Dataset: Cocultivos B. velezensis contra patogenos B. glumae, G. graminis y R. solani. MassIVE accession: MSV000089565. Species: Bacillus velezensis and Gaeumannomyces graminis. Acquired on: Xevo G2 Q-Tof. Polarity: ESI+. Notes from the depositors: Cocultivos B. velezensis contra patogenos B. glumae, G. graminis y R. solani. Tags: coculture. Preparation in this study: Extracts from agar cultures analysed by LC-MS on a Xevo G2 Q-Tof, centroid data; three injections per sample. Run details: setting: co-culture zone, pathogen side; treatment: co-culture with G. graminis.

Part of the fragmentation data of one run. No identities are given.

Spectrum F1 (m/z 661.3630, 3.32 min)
661.3655   100; 392.1954   4; 303.1354   2; 587.4260   2; 331.1756   2; 183.1021   2; 435.2255   2; 157.0888   2;
175.0390   1; 209.1283   1; 243.1315   1; 609.3803   1; 248.0746   1; 315.1439   1; 438.2220   1; 363.1865   1;
486.2082   1; 419.2386   1; 100.0880   1; 391.2190   1; 560.3796   1; 110.0771   1; 555.2774   1; 213.1131   1;
556.9412   1; 359.2152   1; 169.0806   1; 271.1421   1

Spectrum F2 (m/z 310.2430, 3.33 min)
209.8780   100; 210.8807   19; 227.8918   15; 250.9053   7; 211.8702   4; 245.8986   4; 269.9217   4; 228.8947   3;
229.8882   3; 211.8844   3; 167.0698   3; 212.8805   3

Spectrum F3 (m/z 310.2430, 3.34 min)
209.8787   100; 227.8882   32; 210.8810   26; 211.8785   9; 228.8840   5; 245.8951   5; 229.8804   2; 251.9120   2;
268.9191   2; 167.0655   2

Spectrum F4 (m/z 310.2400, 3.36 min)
209.8786   100; 227.8879   31; 210.8809   16; 211.8799   10; 245.9010   5; 167.0612   4; 229.8886   3; 269.9290   3;
250.9055   3

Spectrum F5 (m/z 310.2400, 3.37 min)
209.8778   100; 227.8863   31; 210.8768   10; 211.8741   7; 228.8911   7; 192.8748   6; 245.8986   6; 250.9076   5;
229.8835   2

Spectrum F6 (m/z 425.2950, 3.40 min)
425.2915   100; 67.0569   9; 348.8340   7; 282.8107   6; 263.1886   5; 116.0553   5; 318.8230   5; 268.1316   4;
211.1076   4; 155.0575   4; 328.0721   4; 347.8182   4; 414.1563   4; 227.0681   4; 365.8387   4; 120.0950   3;
73.9248   3; 364.8400   3

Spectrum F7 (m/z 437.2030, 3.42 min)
437.1969   100; 397.0904   6; 303.1314   3; 160.0439   2; 138.0642   2; 121.0782   2; 243.1055   2; 367.1620   2;
237.1311   1; 273.9844   1; 135.0841   1; 179.0898   1; 183.1550   1; 105.0733   1; 170.1042   1; 215.1304   1;
198.9373   1; 229.1062   1; 425.3129   1; 198.0922   1; 385.0739   1; 294.2497   1; 304.1313   1; 121.0648   1;
215.0880   1; 232.2027   1

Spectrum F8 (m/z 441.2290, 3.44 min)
441.2307   100; 347.8181   16; 330.8000   6; 215.0844   6; 347.0861   5; 174.0776   4; 176.0300   3; 297.1659   3;
243.0499   3; 237.1658   3; 243.1225   3; 264.1920   3; 128.0396   2; 127.0387   2; 161.0235   2; 170.1589   2;
330.1513   2; 153.0786   2; 164.0223   2; 199.1057   2; 233.1577   2; 341.9090   2; 348.8136   2; 365.8401   2;
133.0676   2; 204.0811   2; 268.9217   2; 298.8809   2

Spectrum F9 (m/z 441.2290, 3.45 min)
441.2313   100; 337.1723   11; 165.0578   7; 83.0133   7; 256.1307   6; 141.1320   6; 216.1000   6; 343.1602   5;
119.0715   5; 173.0999   4; 107.0589   4; 171.0692   4; 174.0650   4; 79.0595   4; 157.0670   4; 235.0821   4;
136.1246   4; 199.1070   4; 316.8454   4; 365.8507   4; 142.0591   4; 215.0866   4; 234.2565   4; 224.0362   4;
348.8127   4; 347.8398   3

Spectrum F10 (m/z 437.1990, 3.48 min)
437.1951   100; 304.1122   22; 186.0572   14; 189.0901   12; 303.1590   8; 282.1356   7; 323.0843   7; 376.7961   6;
213.2517   5; 289.0826   5; 242.0441   5; 303.1319   5; 133.9895   5; 239.1482   5; 280.9048   5; 410.9620   5;
218.0933   4

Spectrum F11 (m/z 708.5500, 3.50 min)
180.0885   100; 708.5502   67; 690.5351   56; 162.0780   51; 222.1050   24; 204.0906   23; 186.0815   23; 691.5419   16;
121.1010   13; 108.0492   13; 217.1987   12; 201.1662   12; 191.1826   10; 192.0872   10; 98.0633   9; 672.5320   9;
115.0583   9; 673.5270   8; 319.2674   8; 172.0604   8; 159.1259   7; 126.0530   7; 692.5162   7; 181.0921   7;
654.5141   7; 174.0741   6; 437.2951   6; 674.5502   6

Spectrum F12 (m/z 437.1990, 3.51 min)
437.2016   100; 303.1219   15; 169.0362   10; 317.1003   6; 241.0394   5; 211.8971   4; 317.7936   4; 148.0794   4;
169.0550   4; 237.8890   4; 138.0745   4; 173.0910   4; 228.2375   4; 418.3080   4; 335.2010   3; 411.1568   3;
414.8561   3; 133.1019   3; 135.0539   3; 248.9616   3; 304.1334   3; 409.1504   3

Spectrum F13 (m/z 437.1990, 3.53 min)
437.1948   100; 303.1256   23; 284.7569   11; 241.1051   10; 304.1341   9; 179.0014   9; 289.0753   8; 340.0959   5;
189.1107   5; 144.0822   5; 217.0528   5; 285.1533   5; 297.2232   5; 175.0436   4; 210.2045   4; 268.2733   4;
348.3464   4; 420.2350   4; 138.1300   4; 148.0897   4; 213.0499   4; 301.9625   4; 177.0933   4; 191.1052   4;
310.0808   4

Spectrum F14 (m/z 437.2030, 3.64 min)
283.9642   100; 301.9639   78; 224.9406   69; 217.2017   61; 191.1556   50; 173.1059   41; 373.1852   41; 255.7314   38;
348.1346   35; 348.8307   34; 171.0814   32; 143.0843   31; 184.0786   31; 248.0789   31; 288.2583   31; 135.1198   30;
241.1537   30; 419.1784   30

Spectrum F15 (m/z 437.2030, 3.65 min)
437.2002   100; 303.1257   18; 169.0423   11; 146.1005   7; 242.2543   6; 364.6710   6; 138.0929   4; 283.9685   4;
141.9768   4; 286.7747   4; 397.8466   4; 141.0682   4; 314.9300   4; 219.1879   4; 260.1169   4; 283.9529   4;
325.7684   4; 393.2880   4; 91.0585   3; 132.0970   3; 134.1060   3; 220.1791   3; 221.0847   3; 259.0957   3

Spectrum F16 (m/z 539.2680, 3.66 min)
407.2247   100; 408.2384   23; 363.1966   11; 241.0850   6; 213.0939   5; 409.2270   5; 241.1022   5; 390.2044   4;
259.0922   4; 341.0693   3; 167.0952   3; 304.2073   3; 407.3806   2; 91.0582   2; 295.8469   2; 133.1079   2;
378.7286   2; 159.1228   2; 467.7704   2

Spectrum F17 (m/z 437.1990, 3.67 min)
437.1997   100; 108.0577   13; 303.1299   11; 93.0709   6; 303.1081   5; 159.0850   5; 366.3097   5; 286.9376   3;
200.0870   3; 243.1045   3; 290.0591   3; 229.0553   3; 117.0758   2; 259.1065   2; 149.0652   2; 156.0752   2;
161.0978   2; 108.0873   2; 124.0136   2; 256.1571   1; 268.9446   1; 295.1747   1

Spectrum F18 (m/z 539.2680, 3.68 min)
407.2230   100; 408.2312   19; 363.1937   10; 361.0061   8; 243.0986   6; 86.0616   4; 272.1500   3; 409.2216   3;
500.2883   3; 115.0547   3; 356.0918   3; 467.7810   3; 199.0964   2; 330.1823   2; 131.0909   2; 161.1002   2;
181.1090   2; 233.1410   2; 116.0547   2; 159.1221   2; 181.0988   2; 217.1228   2; 341.8181   2; 227.0919   2;
456.8207   2; 143.0824   2; 166.1814   2; 241.0808   2

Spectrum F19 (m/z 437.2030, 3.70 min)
437.1995   100; 283.9657   10; 160.1273   6; 240.9537   5; 184.1261   5; 301.9936   5; 303.1313   4; 398.8743   4;
186.0604   4; 88.0290   4; 93.0818   4; 131.0501   3; 144.0559   3; 254.2440   3; 303.1166   3; 195.0275   3;
98.9913   3; 156.0756   3; 324.9947   3

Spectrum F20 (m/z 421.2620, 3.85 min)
421.2590   100; 373.3130   11; 150.0578   7; 115.0548   6; 190.0913   6; 93.0584   6; 230.0959   6; 247.9812   6;
134.9528   6; 150.9151   6; 154.0042   6; 398.4582   6

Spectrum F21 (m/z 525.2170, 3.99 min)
465.1975   100; 117.0568   33; 204.1392   23; 467.2047   23; 173.1035   16; 367.2242   12; 280.1521   11; 191.1038   10;
293.1450   9; 525.2210   9; 174.1016   9; 127.0510   8; 116.0670   8; 174.0589   7; 425.8037   7; 296.1686   7;
97.0672   6; 269.1028   6; 244.1016   6; 80.0579   6; 242.2590   6; 268.0561   6; 396.4170   6; 407.2334   6;
88.0811   5; 119.0656   5; 163.0765   5; 265.0220   5

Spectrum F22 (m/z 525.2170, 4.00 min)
465.1925   100; 173.0992   44; 525.2154   28; 466.1994   19; 117.0557   18; 135.0860   10; 355.0728   8; 127.0598   7;
393.2623   6; 234.1048   6; 267.0955   6; 120.0815   5; 305.1478   4; 338.2590   4; 145.0790   4; 225.1591   4;
407.7828   4; 143.0893   4; 249.1209   3; 311.1282   3; 468.2024   3; 158.0775   3; 217.0710   3; 223.1475   3;
300.8161   3; 131.0540   3; 115.0520   3; 165.0988   2

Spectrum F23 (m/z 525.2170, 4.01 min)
465.1939   100; 117.0573   44; 525.2133   33; 173.0981   28; 466.1949   20; 293.1570   9; 174.1037   6; 117.0754   6;
399.1868   5; 235.1141   4; 118.0754   4; 233.1210   4; 98.0826   3; 158.1095   3; 135.0850   3; 333.6539   3;
145.0669   3; 423.1966   2; 132.0603   2; 243.2666   2; 348.1483   2; 106.0796   2; 302.9908   2; 198.0973   2;
342.2107   2; 411.8069   2; 468.2100   2

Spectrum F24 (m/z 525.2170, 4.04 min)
465.1956   100; 525.2189   40; 173.1003   35; 117.0577   22; 466.1924   11; 135.0836   7; 174.1009   7; 213.0900   7;
129.0654   5; 145.0675   4; 191.1028   4; 305.1493   3; 161.0939   3; 118.0668   3; 335.1504   2; 256.1423   2;
244.1434   2; 95.0525   2; 467.1862   2

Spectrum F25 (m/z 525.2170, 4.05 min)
465.1930   100; 525.2123   38; 173.1002   27; 117.0581   11; 466.1874   7; 466.2062   7; 191.1083   7; 174.0950   6;
466.1747   5; 436.4117   5; 293.1559   4; 209.1258   4; 147.0799   3; 145.0671   3; 220.1314   3; 352.7769   3;
425.7959   3; 135.0799   2; 251.1500   2

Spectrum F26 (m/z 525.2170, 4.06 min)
465.1931   100; 117.0576   37; 466.2031   24; 173.0986   18; 135.0816   8; 173.0876   4; 233.1256   4; 191.1040   4;
131.0825   3; 234.1175   3; 155.0889   3; 106.0922   3; 198.0631   3; 128.0777   2; 187.0697   2; 273.1394   2;
107.0491   2; 119.0608   2; 444.8253   2; 426.7922   2; 269.2880   2

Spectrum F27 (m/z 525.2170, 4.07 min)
465.1925   100; 466.1920   21; 117.0563   20; 173.0988   12; 425.7946   11; 294.1625   5; 135.0678   5; 268.2608   5;
360.2341   5; 158.0914   4; 145.1059   4; 397.4677   4; 119.0658   3; 227.0883   3; 306.1640   3; 498.1298   3;
378.1944   3; 145.0662   3; 253.0226   3; 148.0312   3; 305.1514   3; 316.3128   3; 135.0824   3; 178.0634   3;
205.0508   3; 460.8064   3; 242.2493   2; 462.2249   2

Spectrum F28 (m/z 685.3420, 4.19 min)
135.0838   100; 173.0999   20; 107.0527   17; 209.1229   12; 136.0883   10; 457.2388   5; 191.1108   4; 145.0671   3;
325.1861   3; 108.0573   3

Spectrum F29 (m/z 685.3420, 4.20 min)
135.0836   100; 173.0998   18; 107.0517   14; 209.1213   10; 136.0868   6; 457.2457   4; 147.0835   3; 191.1112   3;
325.1871   2; 161.1008   2; 233.1231   2; 133.0685   2

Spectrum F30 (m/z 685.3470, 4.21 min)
135.0838   100; 173.0996   19; 107.0523   16; 209.1226   11; 136.0873   6; 457.2408   5; 147.0851   3; 191.1113   3;
325.1882   3; 145.0686   2

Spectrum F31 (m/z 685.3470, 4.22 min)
135.0839   100; 173.1004   19; 107.0521   18; 209.1216   10; 136.0871   6; 457.2455   5; 191.1120   4; 147.0853   3;
95.0521   2; 145.0676   2

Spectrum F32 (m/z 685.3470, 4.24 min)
135.0842   100; 173.1008   21; 107.0523   18; 209.1228   10; 457.2436   7; 136.0874   6; 325.1823   4; 191.1106   3;
147.0848   3; 145.0689   3; 174.1033   2; 233.1196   2; 133.0670   2

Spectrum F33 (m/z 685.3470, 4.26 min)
135.0844   100; 173.1004   19; 107.0527   15; 209.1211   10; 457.2451   7; 136.0883   6; 191.1096   3; 233.1247   3;
325.1796   3; 145.0668   3; 174.1096   2

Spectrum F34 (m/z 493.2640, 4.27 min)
135.0839   100; 107.0539   15; 101.0602   14; 191.1161   11; 177.0863   10; 95.0584   9; 325.1821   7; 107.0146   7;
136.0809   7; 449.3767   7; 297.1155   6; 212.9552   6; 240.0825   6; 359.2394   5; 86.0610   5; 288.0699   5;
135.9852   5; 162.1009   5; 312.1289   5; 236.2433   5; 375.0436   5; 414.3303   5; 79.0555   5; 156.0846   5;
161.1022   5; 219.1611   5; 253.1271   5; 287.8747   5

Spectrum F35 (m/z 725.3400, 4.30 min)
725.3362   100; 284.1049   2; 483.7450   1; 264.1538   1; 383.1554   1; 162.0940   1; 674.4122   1; 588.5101   1;
145.0765   1; 284.0756   1; 326.1887   1; 414.2337   1; 516.2468   1; 616.0222   1; 470.3734   1; 608.2697   1;
655.3176   1; 191.0947   1; 248.1633   1; 285.0940   1; 609.3601   1; 231.0756   1; 460.0842   1; 500.3912   1;
593.2353   1; 608.3333   1

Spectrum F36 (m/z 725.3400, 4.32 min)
725.3379   100; 135.0753   7; 681.3808   3; 470.3079   3; 346.1335   3; 139.0849   2; 497.8099   2; 617.6746   2;
608.7072   2; 447.7349   2; 324.1588   1; 145.1079   1; 388.1845   1; 436.0340   1; 607.7188   1; 135.0838   1;
152.0706   1; 493.2500   1

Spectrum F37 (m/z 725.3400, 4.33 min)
725.3386   100; 549.3834   10; 458.1997   3; 560.3402   3; 187.1112   2; 224.1834   2; 655.9982   2; 199.0883   2;
440.2140   2

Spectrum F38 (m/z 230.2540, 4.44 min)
151.0418   100; 77.0417   36; 105.0352   31; 95.0525   30; 152.0459   25; 108.0241   20; 151.0238   17; 96.0544   7;
78.0449   5; 151.1583   5; 153.0423   5; 168.0649   4; 80.0271   3; 217.0801   3; 201.0695   3; 172.0892   3;
125.0476   3; 106.0385   2; 123.0461   2; 123.0558   2; 129.0701   2; 161.0268   2; 156.0851   2; 128.0682   2;
94.0432   2

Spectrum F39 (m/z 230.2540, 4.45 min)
151.0424   100; 77.0420   29; 95.0511   28; 105.0346   22; 108.0242   17; 152.0446   17; 123.0465   8; 78.0471   7;
140.0695   5; 153.0461   4; 96.0569   3; 79.0542   3; 168.1333   2

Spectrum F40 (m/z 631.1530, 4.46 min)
207.0704   100; 193.0517   83; 237.0768   33; 163.0420   32; 208.0768   30; 238.0820   24; 149.0284   23; 399.1143   12;
356.0797   10; 150.0275   10; 595.7325   9; 400.1317   8; 429.1310   8; 164.0462   6; 348.2188   6; 424.7338   6;
472.1999   6; 480.8269   5; 623.3837   5; 273.1757   5; 209.0754   5; 119.0893   4; 173.1023   4; 228.1781   4;
399.0850   4; 152.0600   4; 132.9426   4; 135.0438   4

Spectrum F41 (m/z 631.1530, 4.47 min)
207.0688   100; 237.0778   86; 163.0427   43; 193.0527   34; 208.0657   24; 164.0492   12; 399.1115   11; 385.1035   10;
355.0854   9; 149.0227   9; 341.0731   9; 238.0779   8; 135.0470   8; 620.1561   5; 429.1375   4; 120.0247   4;
314.1058   4; 430.1310   4; 95.0883   4; 135.0801   4; 208.1490   4; 103.0218   4; 430.1138   4; 491.0306   4;
493.3994   3; 219.0666   3; 296.1193   3; 314.1896   3

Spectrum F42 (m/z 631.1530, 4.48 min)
207.0676   100; 237.0823   51; 163.0435   44; 193.0507   25; 429.1255   20; 149.0250   12; 399.1151   11; 208.0682   8;
207.1167   6; 402.0195   4; 399.0936   3; 573.8586   3; 194.0562   3; 341.0617   3; 385.0878   3; 171.0850   2;
362.7845   2; 131.0592   2; 155.0204   2; 355.0847   2; 103.0230   2; 430.1233   2; 341.0789   2; 342.0765   2;
452.7991   2; 191.1154   2; 209.0717   2; 239.0861   2

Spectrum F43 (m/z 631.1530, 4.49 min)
207.0699   100; 163.0413   67; 237.0788   64; 193.0550   24; 208.0685   17; 399.1155   14; 135.0482   9; 238.0775   9;
194.0596   8; 207.1317   6; 149.0294   6; 239.0872   6; 400.1729   6; 545.2403   5; 342.0706   5; 209.0712   5;
429.1213   4; 121.0244   4; 341.0740   3; 430.1079   3; 631.1523   3; 192.0945   3; 223.1166   3; 269.0455   3;
208.0835   3; 313.0672   3; 385.0946   2; 230.0980   2

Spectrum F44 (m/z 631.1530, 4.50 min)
207.0687   100; 237.0801   62; 163.0433   38; 193.0535   38; 399.1171   18; 149.0287   16; 135.0871   9; 401.9405   8;
355.0773   7; 341.0765   7; 385.0922   6; 208.0780   6; 135.0470   5; 208.0936   5; 325.1248   5; 248.1209   5;
238.0697   5; 355.1064   5; 269.0353   4; 429.1316   4; 385.0777   4; 206.1015   4; 238.0826   4; 558.7106   3;
367.2560   3; 388.2247   3; 550.3860   3; 172.1194   3

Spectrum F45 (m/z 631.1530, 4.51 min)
207.0670   100; 237.0805   92; 163.0433   56; 193.0559   30; 270.0518   25; 341.0655   22; 208.0747   20; 429.1173   17;
164.0462   14; 149.0264   12; 238.0857   7; 399.1299   7; 399.1128   7; 621.2700   7; 399.1046   5; 219.0844   5;
385.0889   5; 194.9111   4; 258.9662   4; 364.9667   4; 171.0594   4; 201.1184   4; 296.1398   4; 421.1210   4;
206.0390   4; 400.1178   4; 442.3590   4; 631.1464   4

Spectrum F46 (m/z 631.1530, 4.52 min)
207.0695   100; 193.0531   47; 237.0802   35; 163.0350   28; 399.1163   16; 429.1221   14; 385.0914   14; 208.0634   12;
163.0504   12; 194.0630   9; 124.0783   8; 121.0207   7; 429.1407   6; 417.1366   5; 433.1782   5; 512.4592   5;
264.1325   5; 326.1311   5; 400.1265   5; 169.0925   5; 238.0892   5; 594.4020   5; 594.7403   5; 595.7552   5;
107.0470   5; 343.2223   5; 595.7983   4; 149.0332   4

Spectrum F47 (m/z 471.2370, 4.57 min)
163.0427   100; 135.0461   76; 79.0565   27; 147.0442   20; 145.0669   18; 95.0917   17; 107.0539   15; 134.0409   13;
177.0620   13; 121.0684   11; 232.8701   10; 131.0549   10; 167.0837   10; 199.1108   10; 103.0573   9; 132.0755   9;
133.0680   9; 159.0556   9; 119.0541   8; 216.1810   8; 181.1071   8; 144.0650   8; 264.1171   8; 169.0305   7;
327.2163   6; 181.0588   6; 164.0453   6; 183.0809   6

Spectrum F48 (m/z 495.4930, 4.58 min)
495.4934   100; 212.2406   11; 236.1617   11; 266.2508   10; 284.2599   8; 112.0785   6; 177.0105   4; 140.1096   4;
104.1061   4; 107.0871   4; 125.0044   3; 479.1306   3; 94.1313   3; 423.0447   3; 269.2845   2; 237.1557   2;
328.3008   2; 95.0652   2; 240.2371   2; 425.0375   2; 96.0804   2; 115.0632   2; 116.0570   2; 264.2327   2;
396.1819   2; 184.0717   2; 278.2102   2; 213.2391   2

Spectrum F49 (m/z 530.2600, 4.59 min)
298.0880   100; 332.0981   80; 197.0515   59; 360.0909   54; 196.9742   32; 188.0755   31; 116.0571   27; 107.0481   23;
244.1299   21; 314.1106   21; 484.2101   21; 214.0476   18; 316.0764   18; 183.0336   17; 198.0423   17; 279.0975   17;
331.8889   17; 389.0516   17; 111.0490   16; 248.1167   16; 286.0938   16; 371.1667   16; 174.0556   15; 202.9075   15;
86.1113   15; 208.0396   15; 312.0764   15; 314.0854   15

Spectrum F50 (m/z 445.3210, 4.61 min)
445.3192   100; 412.7950   9; 105.0303   8; 168.0583   8; 316.9352   8; 111.0521   7; 429.2701   6; 81.0722   6;
116.0531   6; 331.8295   6; 257.1256   6; 213.9910   5; 347.8216   5; 79.0548   5; 119.0905   5; 170.0593   4;
171.1162   4; 95.0914   4; 162.0979   4; 370.2326   4; 167.0942   4; 332.8282   4; 187.1090   3; 309.1247   3;
121.0952   3; 225.1812   3; 270.1503   3; 355.1659   3

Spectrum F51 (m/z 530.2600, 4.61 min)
198.0527   100; 299.0771   66; 360.0912   57; 290.1233   43; 319.0831   43; 208.0401   42; 332.1013   38; 197.0490   37;
136.1246   35; 405.2397   34; 253.0704   32; 207.0405   30; 229.1638   29; 474.8145   29; 183.0307   27; 289.7864   27;
298.0919   25; 243.1458   25; 213.0349   23; 256.1349   22; 190.0838   21; 230.1050   20; 274.0868   20; 315.8164   20;
177.9757   20; 279.1126   20; 288.1025   20; 296.1254   20
